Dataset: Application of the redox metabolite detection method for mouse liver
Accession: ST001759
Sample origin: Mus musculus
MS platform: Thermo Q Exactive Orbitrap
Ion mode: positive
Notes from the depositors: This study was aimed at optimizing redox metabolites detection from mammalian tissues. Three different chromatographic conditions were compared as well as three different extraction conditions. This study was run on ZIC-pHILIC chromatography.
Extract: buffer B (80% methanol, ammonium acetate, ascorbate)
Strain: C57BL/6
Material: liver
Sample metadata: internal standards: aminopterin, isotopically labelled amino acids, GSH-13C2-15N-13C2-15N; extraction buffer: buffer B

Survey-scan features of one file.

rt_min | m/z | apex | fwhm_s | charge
19.60 | 586.786 | 6.1e4 | 41 | -
19.60 | 162.113 | 4.8e4 | 14 | -
19.60 | 464.883 | 4.4e4 | 41 | -
19.60 | 317.191 | 3.0e4 | 48 | -
19.60 | 447.849 | 3.0e4 | 24 | -
19.60 | 380.900 | 2.8e4 | 36 | -
19.60 | 412.867 | 2.7e4 | 44 | -
19.60 | 127.112 | 2.6e4 | 72 | -
19.62 | 424.864 | 1.7e5 | 39 | -
19.62 | 296.918 | 1.2e5 | 33 | -
19.62 | 420.867 | 9.8e4 | 33 | -
19.62 | 486.864 | 5.5e4 | 36 | -
19.62 | 378.879 | 5.2e4 | 39 | -
19.62 | 551.813 | 4.3e4 | 21 | -
19.62 | 128.959 | 4.3e4 | 27 | -
19.62 | 605.792 | 4.2e4 | 23 | -
19.62 | 398.872 | 3.6e4 | 48 | -
19.62 | 632.846 | 3.1e4 | 36 | -
19.62 | 215.125 | 2.6e4 | 35 | -
19.62 | 645.809 | 2.6e4 | 23 | -
19.62 | 844.774 | 2.5e4 | 12 | -
19.62 | 678.771 | 2.4e4 | 11 | -
19.62 | 187.133 | 2.4e4 | 172 | -
19.65 | 318.900 | 1.9e5 | 39 | -
19.65 | 286.928 | 1.0e5 | 42 | -
19.65 | 354.895 | 8.1e4 | 33 | -
19.65 | 570.847 | 7.7e4 | 33 | -
19.65 | 526.883 | 3.2e4 | 36 | -
19.65 | 625.789 | 2.8e4 | 17 | -
19.65 | 667.791 | 2.4e4 | 18 | -
19.67 | 658.774 | 1.4e5 | 32 | -
19.67 | 614.810 | 1.1e5 | 32 | -
19.67 | 508.847 | 9.2e4 | 35 | -
19.67 | 698.766 | 5.9e4 | 30 | -
19.67 | 128.948 | 4.4e4 | 21 | -
19.67 | 524.836 | 4.4e4 | 27 | -
19.67 | 498.831 | 4.0e4 | 26 | -
19.67 | 378.905 | 3.9e4 | 47 | -
19.67 | 275.914 | 3.4e4 | 41 | -
19.67 | 549.802 | 3.3e4 | 15 | -
19.67 | 341.885 | 3.0e4 | 36 | -
19.67 | 548.865 | 2.7e4 | 36 | -
19.67 | 90.055 | 2.6e4 | 45 | -
19.67 | 954.682 | 2.5e4 | 24 | -
19.67 | 508.827 | 2.5e4 | 23 | -
19.67 | 798.712 | 2.5e4 | 33 | -
19.67 | 496.820 | 2.5e4 | 30 | -
19.67 | 261.131 | 2.4e4 | 33 | -
19.67 | 276.914 | 2.4e4 | 35 | -
19.70 | 484.844 | 5.1e4 | 36 | -
19.70 | 826.738 | 5.0e4 | 30 | -
19.70 | 928.756 | 3.6e4 | 15 | -
19.70 | 154.134 | 3.5e4 | 170 | -
19.70 | 665.819 | 2.8e4 | 23 | -
19.70 | 687.801 | 2.5e4 | 21 | -
19.70 | 716.829 | 2.5e4 | 17 | -
19.72 | 531.816 | 6.2e4 | 23 | -
19.72 | 312.907 | 4.1e4 | 41 | -
19.72 | 742.757 | 3.8e4 | 33 | -
19.72 | 273.167 | 3.5e4 | 62 | -
19.72 | 774.744 | 3.1e4 | 23 | -
19.72 | 690.761 | 3.0e4 | 27 | -
19.72 | 212.033 | 3.0e4 | 27 | -
19.72 | 261.121 | 2.8e4 | 47 | -
19.72 | 166.975 | 2.6e4 | 12 | -
19.72 | 656.802 | 2.5e4 | 20 | -
19.75 | 140.972 | 1.6e5 | 65 | -
19.75 | 822.792 | 2.7e4 | 27 | -
19.75 | 707.810 | 2.5e4 | 20 | -
19.77 | 402.882 | 1.6e5 | 38 | -
19.77 | 592.802 | 1.4e5 | 32 | -
19.77 | 358.892 | 1.2e5 | 36 | -
19.77 | 636.794 | 1.1e5 | 32 | -
19.77 | 592.828 | 9.2e4 | 32 | -
19.77 | 804.757 | 7.5e4 | 23 | -
19.77 | 676.810 | 7.3e4 | 32 | -
19.77 | 764.738 | 6.6e4 | 30 | -
19.77 | 584.800 | 6.0e4 | 27 | -
19.77 | 654.829 | 5.7e4 | 35 | -
19.77 | 418.871 | 5.0e4 | 38 | -
19.77 | 782.774 | 4.8e4 | 32 | -
19.77 | 590.807 | 4.6e4 | 29 | -
19.77 | 499.828 | 4.3e4 | 26 | -
19.77 | 760.792 | 4.0e4 | 23 | -
19.77 | 130.958 | 3.9e4 | 47 | -
19.77 | 561.828 | 3.1e4 | 20 | -
19.77 | 718.801 | 3.1e4 | 12 | -
19.77 | 738.811 | 3.1e4 | 29 | -
19.77 | 634.819 | 2.8e4 | 15 | -
19.77 | 623.828 | 2.7e4 | 23 | -
19.77 | 870.701 | 2.5e4 | 11 | -
19.77 | 758.721 | 2.3e4 | 30 | -
19.80 | 208.939 | 2.1e5 | 41 | -
19.80 | 252.928 | 1.2e5 | 42 | -
19.80 | 530.830 | 1.2e5 | 30 | -
19.80 | 398.885 | 5.5e4 | 35 | -
19.80 | 425.287 | 4.4e4 | 39 | -
19.80 | 637.779 | 4.2e4 | 26 | -
19.80 | 581.837 | 3.6e4 | 9 | -
19.80 | 444.851 | 3.5e4 | 35 | -
19.80 | 220.178 | 3.2e4 | 195 | -
19.80 | 932.700 | 2.9e4 | 21 | -
19.80 | 208.118 | 2.8e4 | 33 | -
19.80 | 603.819 | 2.7e4 | 17 | -
19.80 | 239.128 | 2.7e4 | 59 | -
19.80 | 838.715 | 2.5e4 | 15 | -
19.80 | 664.783 | 2.5e4 | 11 | -
19.82 | 720.775 | 7.3e4 | 27 | -
19.82 | 139.050 | 6.2e4 | 50 | -
19.82 | 541.819 | 5.1e4 | 29 | -
19.82 | 466.842 | 3.7e4 | 26 | -
19.82 | 144.102 | 2.8e4 | 39 | -
19.85 | 698.792 | 6.5e4 | 29 | -
19.85 | 842.704 | 2.6e4 | 11 | -
19.87 | 183.102 | 3.4e4 | 333 | -
19.87 | 478.838 | 2.8e4 | 39 | -
19.87 | 332.999 | 2.7e4 | 21 | -
19.87 | 630.779 | 2.5e4 | 15 | -
19.90 | 692.749 | 3.3e4 | 42 | -
19.92 | 164.128 | 2.4e4 | 6 | -
19.95 | 84.911 | 5.1e4 | 38 | -
19.95 | 217.105 | 4.2e4 | 42 | -
19.95 | 87.092 | 2.8e4 | 77 | -
19.97 | 502.813 | 7.1e4 | 12 | -
19.97 | 440.838 | 3.4e4 | 9 | -
19.97 | 362.897 | 2.3e4 | 18 | -
19.97 | 464.373 | 2.3e4 | 35 | -
20.00 | 396.848 | 1.7e5 | 12 | -
20.00 | 462.820 | 1.0e5 | 12 | -
20.00 | 568.784 | 8.1e4 | 12 | -
20.00 | 674.748 | 4.3e4 | 11 | -
20.00 | 608.776 | 3.5e4 | 9 | -
20.00 | 268.902 | 3.2e4 | 12 | -
20.00 | 319.150 | 2.7e4 | 41 | -
20.00 | 562.768 | 2.7e4 | 14 | -
20.00 | 355.105 | 2.5e4 | 17 | -
20.00 | 168.138 | 2.4e4 | 48 | -
20.03 | 356.856 | 1.8e5 | 11 | -
20.03 | 418.856 | 4.1e4 | 9 | -
20.03 | 430.823 | 3.5e4 | 12 | -
20.03 | 436.841 | 3.3e4 | 11 | -
20.03 | 312.892 | 2.9e4 | 8 | -
20.03 | 252.890 | 2.8e4 | 12 | -
20.03 | 86.909 | 2.6e4 | 12 | -
20.03 | 292.882 | 2.6e4 | 9 | -
20.05 | 146.926 | 1.3e5 | 14 | -
20.05 | 224.912 | 6.8e4 | 12 | -
20.05 | 334.874 | 5.9e4 | 11 | -
20.05 | 518.787 | 5.7e4 | 9 | -
20.05 | 330.876 | 5.6e4 | 11 | -
20.05 | 324.859 | 5.5e4 | 12 | -
20.05 | 196.938 | 5.3e4 | 17 | -
20.05 | 390.831 | 4.1e4 | 12 | -
20.05 | 284.867 | 3.4e4 | 12 | -
20.05 | 302.902 | 2.9e4 | 9 | -
20.05 | 446.797 | 2.8e4 | 14 | -
20.05 | 532.384 | 2.8e4 | 57 | -
20.05 | 258.888 | 2.7e4 | 6 | -
20.05 | 690.722 | 2.4e4 | 6 | -
20.08 | 306.858 | 2.8e5 | 12 | -
20.08 | 184.920 | 2.1e5 | 14 | -
20.08 | 372.830 | 1.4e5 | 11 | -
20.08 | 412.822 | 1.2e5 | 11 | -
20.08 | 478.794 | 8.0e4 | 9 | -
20.08 | 350.848 | 5.2e4 | 12 | -
20.08 | 584.758 | 4.3e4 | 9 | -
20.08 | 218.043 | 3.3e4 | 17 | -
20.08 | 600.732 | 3.0e4 | 6 | -
20.08 | 434.830 | 2.6e4 | 8 | -
20.10 | 428.796 | 7.2e4 | 11 | -
20.10 | 218.896 | 7.2e4 | 12 | -
20.10 | 494.768 | 6.5e4 | 8 | -
20.10 | 308.856 | 3.6e4 | 9 | -
20.10 | 222.917 | 2.9e4 | 15 | -
20.10 | 240.886 | 2.9e4 | 8 | -
20.10 | 534.760 | 2.4e4 | 6 | -
20.10 | 114.055 | 2.4e4 | 41 | -
20.10 | 346.851 | 2.4e4 | 6 | -
20.13 | 268.864 | 4.7e4 | 15 | -
20.13 | 340.833 | 4.7e4 | 12 | -
20.13 | 156.946 | 3.7e4 | 24 | -
20.13 | 406.805 | 3.0e4 | 8 | -
20.13 | 616.706 | 3.0e4 | 8 | -
20.13 | 450.804 | 2.8e4 | 8 | -
20.13 | 284.876 | 2.5e4 | 6 | -
20.13 | 472.786 | 2.3e4 | 8 | -
20.15 | 322.832 | 2.1e5 | 12 | -
20.15 | 388.804 | 1.2e5 | 11 | -
20.15 | 510.742 | 6.3e4 | 9 | -
20.15 | 366.822 | 4.8e4 | 11 | -
20.15 | 300.841 | 4.7e4 | 11 | -
20.15 | 488.761 | 3.8e4 | 8 | -
20.15 | 178.903 | 3.4e4 | 15 | -
20.15 | 202.892 | 3.2e4 | 15 | -
20.15 | 446.768 | 2.5e4 | 6 | -
20.18 | 200.894 | 2.2e5 | 15 | -
20.18 | 404.778 | 1.1e5 | 12 | -
20.18 | 284.837 | 8.5e4 | 18 | -
20.18 | 444.770 | 7.4e4 | 11 | -
20.18 | 526.716 | 5.8e4 | 9 | -
